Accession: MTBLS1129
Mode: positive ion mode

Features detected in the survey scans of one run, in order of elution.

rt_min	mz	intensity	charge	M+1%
2.41	236.070	4.4e3	-	-
2.41	220.169	1.5e3	-	-
2.41	590.303	3.5e3	-	-
2.41	472.927	2.3e3	-	-
2.41	346.221	2.0e3	-	-
2.42	256.954	2.8e3	-	-
2.42	590.052	2.6e3	2	90
2.42	279.907	1.6e3	-	-
2.42	190.004	1.6e3	-	-
2.42	261.143	3.9e3	-	-
2.43	281.055	3.2e3	-	-
2.43	676.584	1.9e3	-	-
2.43	676.335	1.9e3	-	-
2.43	547.620	1.7e3	3	96
2.44	300.202	2.8e3	-	-
2.44	533.863	2.6e3	-	-
2.44	667.078	2.4e3	2	45
2.44	667.329	1.9e3	-	-
2.44	534.065	1.7e3	-	-
2.44	353.219	1.5e3	-	-
2.45	529.787	1.8e3	2	57
2.45	558.288	1.6e3	2	45
2.45	558.037	1.6e3	-	-
2.45	155.153	6.8e3	1	10
2.45	241.995	2.9e3	-	-
2.46	220.132	4.7e3	1	13
2.46	282.903	3.7e3	-	-
2.46	316.211	2.9e3	-	-
2.46	275.987	2.3e3	-	-
2.46	147.034	1.9e3	-	-
2.46	201.108	4.0e3	-	-
2.46	402.889	1.6e3	-	-
2.47	218.151	8.5e3	-	-
2.47	225.109	2.9e3	-	-
2.47	256.951	2.9e3	-	-
2.48	236.070	4.0e3	-	-
2.48	195.957	2.2e3	-	-
2.48	219.896	2.2e3	-	-
2.48	229.142	1.7e3	-	-
2.49	271.913	3.9e3	-	-
2.49	255.006	1.9e3	-	-
2.49	301.119	6.8e3	1	14
2.49	370.111	1.5e3	-	-
2.50	384.770	7.5e3	2	49
2.50	341.929	1.9e3	-	-
2.50	213.983	3.5e3	-	-
2.51	256.954	2.9e3	-	-
2.51	146.029	2.3e3	-	-
2.51	230.138	1.8e3	-	-
2.51	223.987	1.5e3	-	-
2.52	318.877	9.2e3	-	-
2.52	88.022	8.2e3	-	-
2.52	100.113	6.2e3	-	-
2.52	331.108	6.1e3	-	-
2.52	491.829	6.0e3	-	-
2.52	280.097	5.4e3	-	-
2.52	458.860	3.3e3	-	-
2.52	77.038	3.1e3	-	-
2.52	317.056	2.8e3	-	-
2.52	223.095	2.6e3	-	-
2.52	149.953	2.4e3	-	-
2.52	461.804	2.3e3	-	-
2.52	250.939	2.2e3	-	-
2.52	135.119	2.1e3	-	-
2.52	262.859	2.0e3	-	-
2.52	165.981	1.9e3	-	-
2.52	151.035	6.0e3	-	-
2.52	269.126	5.7e3	-	-
2.52	285.100	2.2e3	-	-
2.53	585.374	1.0e4	1	27
2.53	274.965	4.6e3	-	-
2.53	293.189	3.9e3	2	40
2.53	339.068	2.5e3	-	-
2.53	420.902	1.5e3	-	-
2.53	282.907	4.1e3	-	-
2.53	229.139	1.8e3	-	-
2.54	556.485	2.1e3	-	-
2.54	229.942	1.7e3	-	-
2.54	169.045	7.7e3	-	-
2.54	195.086	6.2e3	-	-
2.54	275.984	2.1e3	-	-
2.55	188.057	1.6e3	-	-
2.55	403.908	1.6e3	-	-
2.56	365.155	2.7e3	-	-
2.56	195.956	2.2e3	-	-
2.56	130.158	3.6e3	-	-
2.57	307.933	2.0e3	-	-
2.57	402.894	1.7e3	-	-
2.57	223.990	1.6e3	-	-
2.57	279.133	9.3e3	-	-
2.57	147.090	5.9e3	1	14
2.57	124.041	2.2e3	-	-
2.58	291.963	2.1e3	-	-
2.59	129.979	3.5e3	-	-
2.59	249.915	2.0e3	-	-
2.59	219.899	1.9e3	-	-
2.59	172.955	1.6e3	-	-
2.60	246.170	5.5e3	-	-
2.61	660.918	9.1e3	-	-
2.61	792.078	8.3e3	-	-
2.61	661.058	7.3e3	-	-
2.61	679.354	6.4e3	-	-
2.61	771.069	6.3e3	-	-
2.61	994.103	6.1e3	-	-
2.61	578.304	5.2e3	-	-
2.61	578.430	4.5e3	-	-
2.61	792.412	4.3e3	-	-
2.61	661.204	3.8e3	-	-
2.61	594.438	3.2e3	-	-
2.61	924.474	3.1e3	-	-
2.61	578.555	3.0e3	-	-
2.61	950.291	2.9e3	-	-
2.61	661.347	2.7e3	-	-
2.61	594.185	2.6e3	2	76
2.61	950.088	2.1e3	1	36
2.61	275.987	2.0e3	-	-
2.61	950.691	1.9e3	-	-
2.61	578.050	1.7e3	-	-
2.61	838.244	1.6e3	3	81
2.61	925.275	1.6e3	-	-
2.61	619.321	1.6e3	-	-
2.61	993.306	1.0e4	-	-
2.61	834.412	1.0e4	-	-
2.61	828.757	9.8e3	-	-
2.61	770.732	9.5e3	-	-
2.61	660.632	8.5e3	-	-
2.61	679.067	8.3e3	-	-
2.61	679.210	7.8e3	-	-
2.61	834.750	7.5e3	-	-
2.61	770.568	7.2e3	3	132
2.61	834.251	6.3e3	3	127
2.61	791.908	6.0e3	3	110
2.61	678.924	5.9e3	-	-
2.61	621.071	4.7e3	1	20
2.61	578.179	4.6e3	2	45
2.61	924.678	4.4e3	-	-
2.61	715.356	4.4e3	-	-
2.61	621.820	4.3e3	-	-
2.61	715.499	4.2e3	-	-
2.61	660.488	4.0e3	-	-
2.61	924.878	3.8e3	-	-
2.61	594.311	3.8e3	-	-
2.61	770.400	3.4e3	1	48
2.61	679.497	3.3e3	-	-
2.61	715.214	3.2e3	-	-
2.61	715.642	3.2e3	-	-
2.61	694.929	3.2e3	-	-
2.61	925.077	3.1e3	-	-
2.61	695.075	2.9e3	-	-
2.61	950.489	2.8e3	-	-
2.61	924.486	2.7e3	-	-
2.61	670.921	2.7e3	-	-
2.61	834.078	2.7e3	-	-
2.61	671.066	2.6e3	-	-
2.61	840.738	2.4e3	3	90
2.61	835.082	2.4e3	-	-
2.61	642.480	2.4e3	-	-
2.61	678.779	2.3e3	-	-
2.61	670.780	2.3e3	1	52
2.61	831.753	2.3e3	3	90
2.61	621.949	2.1e3	-	-
2.61	782.406	2.1e3	3	119
2.61	679.642	2.1e3	-	-
2.61	777.062	2.0e3	2	50
2.61	998.299	2.0e3	-	-
2.61	715.788	1.9e3	-	-
2.61	792.745	1.9e3	-	-
2.61	997.901	1.9e3	-	-
2.61	998.102	1.9e3	-	-
2.61	777.227	1.9e3	-	-
2.61	798.404	1.8e3	-	-
2.61	642.342	1.8e3	-	-
2.61	562.299	1.7e3	-	-
2.61	619.071	1.7e3	-	-
2.61	932.465	1.7e3	-	-
2.61	695.361	1.5e3	-	-
2.62	652.804	7.3e3	2	68
2.62	834.243	6.5e3	3	122
2.62	993.103	4.3e3	-	-
2.62	282.907	3.9e3	-	-
2.62	258.130	2.8e3	-	-
2.62	792.573	2.6e3	-	-
2.62	594.561	2.4e3	-	-
2.62	694.785	2.3e3	-	-
2.62	791.739	2.3e3	-	-
2.62	448.187	2.2e3	3	70
2.62	642.625	2.2e3	-	-
2.62	695.217	2.1e3	-	-
2.62	671.208	1.8e3	-	-
2.62	749.223	1.7e3	3	120
2.62	642.768	1.7e3	-	-
2.62	831.587	1.6e3	3	173
2.62	840.573	1.6e3	3	147
2.62	207.148	1.9e3	-	-
2.63	177.137	3.4e3	-	-
2.63	290.193	1.7e3	-	-
2.63	434.779	1.6e3	2	44
2.63	574.495	6.4e3	-	-
2.63	574.696	5.4e3	-	-
2.63	574.295	4.2e3	-	-
2.63	574.894	3.3e3	-	-
2.63	717.865	2.8e3	2	63
2.63	717.613	1.8e3	1	51
2.63	240.972	1.7e3	-	-
2.64	718.115	2.8e3	-	-
2.64	147.034	2.3e3	-	-
2.64	575.096	1.8e3	-	-
2.64	177.139	3.2e3	1	16
2.64	790.242	1.7e3	3	81
2.64	593.061	1.6e3	-	-
2.65	677.497	2.2e3	-	-
2.65	677.352	2.1e3	-	-
2.65	677.640	1.9e3	-	-
2.65	677.784	1.6e3	-	-
2.66	409.181	1.6e3	-	-
2.67	371.227	6.2e3	-	-
2.67	495.090	4.4e3	3	46
2.67	271.916	4.0e3	-	-
2.67	741.877	3.6e3	2	135
2.67	362.243	3.0e3	-	-
2.67	601.494	2.2e3	-	-
2.67	593.708	7.7e3	1	21
2.67	594.309	6.7e3	-	-
2.67	742.131	5.6e3	2	66
2.67	594.509	3.4e3	-	-
2.67	494.925	2.5e3	3	129
2.67	307.936	1.8e3	-	-
2.67	727.878	1.8e3	3	98
2.67	751.617	1.7e3	2	56
2.68	728.042	1.8e3	3	67
2.68	601.697	1.8e3	-	-
2.68	699.353	2.5e3	2	46
2.68	699.101	2.0e3	2	91
2.68	255.010	1.8e3	-	-
2.68	599.388	1.6e3	-	-
2.69	336.191	4.2e3	1	25
2.69	387.155	3.6e3	-	-
2.69	216.131	2.4e3	-	-
2.69	377.147	2.1e3	-	-
2.69	229.945	1.7e3	-	-
2.69	240.965	1.9e3	-	-
2.71	777.885	4.8e3	2	55
2.71	777.631	2.9e3	2	140
2.71	245.917	2.6e3	-	-
2.71	207.124	2.6e3	-	-
2.71	319.166	2.3e3	-	-
2.71	263.925	2.1e3	-	-
2.71	766.561	1.7e3	-	-
2.71	758.972	8.2e3	-	-
2.71	758.772	6.5e3	1	15
2.71	759.171	5.6e3	-	-
2.71	330.204	4.9e3	1	20
2.71	759.372	4.3e3	-	-
2.71	948.461	4.3e3	2	57
2.71	948.210	3.9e3	2	93
2.71	758.571	2.8e3	1	71
2.72	61.007	2.7e3	-	-
2.73	749.372	4.5e3	2	52
2.73	271.916	4.0e3	-	-
2.73	282.903	3.9e3	-	-
2.73	749.122	3.5e3	2	114
2.73	236.070	3.2e3	-	-
2.73	168.023	2.9e3	-	-
2.74	258.133	1.7e3	-	-
2.74	260.922	2.3e3	-	-
2.75	478.488	1.0e4	-	-
2.75	478.234	8.5e3	2	68
2.75	637.312	4.5e3	3	97
2.75	478.986	2.2e3	-	-
2.75	247.952	1.6e3	-	-
2.75	538.534	4.5e3	2	76
2.75	415.254	4.3e3	1	16
2.75	431.225	1.6e3	-	-
2.75	487.723	1.6e3	2	63
2.75	453.208	1.5e3	-	-
2.76	538.783	5.0e3	2	36
2.76	538.528	4.7e3	2	73
2.76	257.975	1.0e4	-	-
2.76	299.899	1.9e3	-	-
2.76	394.855	1.5e3	-	-
2.77	360.237	3.8e3	1	22
2.77	302.926	2.3e3	-	-
2.77	216.086	2.0e3	-	-
2.77	359.102	1.7e3	-	-
2.78	236.073	3.0e3	-	-
2.78	254.138	2.1e3	-	-
2.78	258.979	2.1e3	-	-
2.78	362.883	1.7e3	-	-
2.78	229.945	1.6e3	-	-
2.79	282.903	4.1e3	1	18
2.79	441.787	6.1e3	2	49
2.79	294.860	2.0e3	-	-
2.79	223.987	1.9e3	-	-
2.79	255.006	1.9e3	-	-
2.80	186.035	3.2e3	-	-
2.80	882.563	2.6e3	1	51
2.80	263.928	2.0e3	-	-
2.81	173.929	3.0e3	-	-
2.81	555.363	2.9e3	1	33
2.81	446.237	1.8e3	-	-
2.81	266.929	1.6e3	-	-
2.82	204.889	1.8e3	-	-
2.83	271.913	3.8e3	-	-
2.83	171.043	1.5e3	-	-
2.83	394.860	1.5e3	-	-
2.84	481.260	8.8e3	1	20
2.84	263.928	2.0e3	-	-
2.84	459.278	2.0e3	1	31
2.84	247.952	1.6e3	-	-
2.84	260.925	2.6e3	-	-
2.84	299.892	2.0e3	-	-
2.84	229.142	1.9e3	-	-
2.84	216.086	1.8e3	-	-
2.85	235.181	6.1e3	-	-
2.85	194.154	5.8e3	-	-
2.85	89.507	2.5e3	-	-
2.86	282.907	4.3e3	-	-
2.86	241.995	3.0e3	-	-
2.86	259.150	1.7e3	-	-
2.86	218.974	3.0e3	-	-
2.86	578.254	1.7e3	3	102
2.87	245.914	2.8e3	-	-
2.87	455.951	2.7e3	-	-
2.87	163.057	1.8e3	-	-
2.87	891.415	1.7e3	1	46
2.87	433.941	1.6e3	2	52
2.87	847.897	1.5e3	2	94
2.87	607.264	2.8e3	3	92
2.87	455.699	2.6e3	2	48
2.87	249.918	2.3e3	-	-
2.87	434.190	1.8e3	-	-
2.88	416.227	3.0e3	1	23
2.88	275.984	1.9e3	-	-
2.89	768.849	1.6e3	2	86
2.89	176.553	3.8e3	-	-
2.89	308.952	1.6e3	-	-
2.90	271.916	3.8e3	-	-
2.90	229.139	1.9e3	-	-
2.90	460.252	1.7e3	-	-
2.90	475.324	3.0e3	1	28
2.91	598.572	3.0e3	2	54
2.91	236.070	2.6e3	-	-
2.91	598.321	2.3e3	2	100
2.91	520.332	1.0e4	1	19
2.91	525.287	4.5e3	-	-
2.92	263.928	2.1e3	-	-
2.92	699.403	2.6e3	1	30
2.94	223.987	1.7e3	-	-
2.94	304.212	8.5e3	1	19
2.94	506.760	2.4e3	-	-
2.94	506.511	2.0e3	2	77
2.94	82.537	1.6e3	-	-
2.94	115.960	1.5e3	-	-
2.95	506.505	1.8e3	2	87
2.95	259.974	1.6e3	-	-
2.95	195.961	2.3e3	-	-
2.96	256.954	3.5e3	-	-
2.96	167.549	3.5e3	-	-
2.96	219.896	2.8e3	-	-
2.97	118.122	8.6e3	-	-
2.97	564.359	6.8e3	1	25
2.97	569.311	2.9e3	1	33
2.97	229.945	1.7e3	-	-
2.98	215.092	4.6e3	-	-
2.98	236.070	2.7e3	-	-
2.98	216.086	2.0e3	-	-
2.98	111.009	2.0e3	-	-
3.00	145.005	3.0e3	-	-
3.00	236.999	2.8e3	-	-
3.00	271.164	2.2e3	-	-
3.00	240.968	2.1e3	-	-
3.00	199.951	1.7e3	-	-
3.01	282.903	4.4e3	-	-
3.01	183.185	2.5e3	-	-
3.01	385.901	2.2e3	-	-
3.02	194.156	8.9e3	-	-
3.02	231.907	7.9e3	-	-
3.02	280.099	7.3e3	-	-
3.02	88.025	6.7e3	-	-
3.02	491.829	5.9e3	-	-
3.02	100.112	4.6e3	-	-
3.02	192.942	3.4e3	-	-
3.02	458.858	3.1e3	-	-
3.02	275.983	3.0e3	-	-
3.02	149.953	2.3e3	-	-
3.02	204.890	2.0e3	-	-
3.02	361.868	1.9e3	-	-
3.02	135.119	1.9e3	-	-
3.02	77.040	1.9e3	-	-
3.02	165.982	1.6e3	-	-
3.02	245.914	2.9e3	-	-
3.02	112.006	1.8e3	-	-
3.03	129.979	3.8e3	-	-
3.03	230.890	2.7e3	-	-
3.03	608.384	3.9e3	1	30
3.03	266.214	3.6e3	-	-
3.04	535.554	4.7e3	3	81
3.04	263.928	1.9e3	-	-
3.04	613.342	1.6e3	-	-
3.04	195.961	1.9e3	-	-
